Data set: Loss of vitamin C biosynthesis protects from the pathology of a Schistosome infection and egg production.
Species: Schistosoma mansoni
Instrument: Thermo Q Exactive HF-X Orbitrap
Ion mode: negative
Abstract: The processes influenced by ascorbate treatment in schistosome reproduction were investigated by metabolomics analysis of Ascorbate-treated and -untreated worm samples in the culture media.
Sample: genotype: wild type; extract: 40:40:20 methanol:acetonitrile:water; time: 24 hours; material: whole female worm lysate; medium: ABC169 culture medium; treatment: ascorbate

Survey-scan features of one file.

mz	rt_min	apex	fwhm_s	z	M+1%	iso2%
539.138	8.63	4.2e6	18	1	25	31
503.162	8.63	3.8e6	21	1	20	-
125.024	8.63	2.6e6	10	1	5	-
383.120	8.65	4.2e6	22	1	14	2
255.233	8.67	1.2e7	69	-	-	-
121.029	8.69	3.6e7	7	1	0	-
233.078	8.69	3.3e6	13	1	11	-
165.019	8.71	1.5e8	22	1	9	1
122.033	8.71	2.4e6	22	1	5	-
114.056	8.77	3.0e6	7	-	-	-
96.970	8.80	6.3e6	3	-	-	-
558.064	8.80	5.0e6	13	1	18	-
119.035	8.82	1.0e7	5	-	-	-
114.056	8.82	2.6e6	6	-	-	-
96.970	8.84	1.3e7	5	-	-	-
333.059	8.84	8.5e6	9	1	9	2
229.012	8.84	2.4e6	8	-	-	-
121.030	8.86	1.8e7	5	-	-	-
78.959	8.86	5.4e6	3	-	-	-
88.040	8.88	4.7e6	15	-	-	-
78.959	8.90	8.7e6	7	-	-	-
323.029	8.90	5.8e6	9	1	10	2
96.970	8.94	2.1e7	7	-	-	-
119.035	8.94	1.2e7	26	-	-	-
96.970	8.98	2.4e7	7	-	-	-
259.023	8.98	3.1e6	6	-	-	-
338.989	8.99	5.3e6	8	1	6	2
168.991	8.99	5.0e6	9	1	3	4
78.959	9.01	1.7e7	10	-	-	-
229.012	9.01	4.8e6	10	-	-	-
96.970	9.03	3.1e7	3	-	-	-
96.970	9.05	3.6e7	5	-	-	-
606.074	9.05	1.3e7	14	1	20	4
155.002	9.05	5.7e6	5	-	-	-
88.040	9.05	3.7e6	16	-	-	-
121.030	9.07	1.0e7	6	-	-	-
117.019	9.07	7.3e6	6	1	4	-
78.959	9.09	1.9e7	6	-	-	-
194.947	9.09	5.1e6	5	-	-	-
96.970	9.11	5.0e7	6	1	0	1
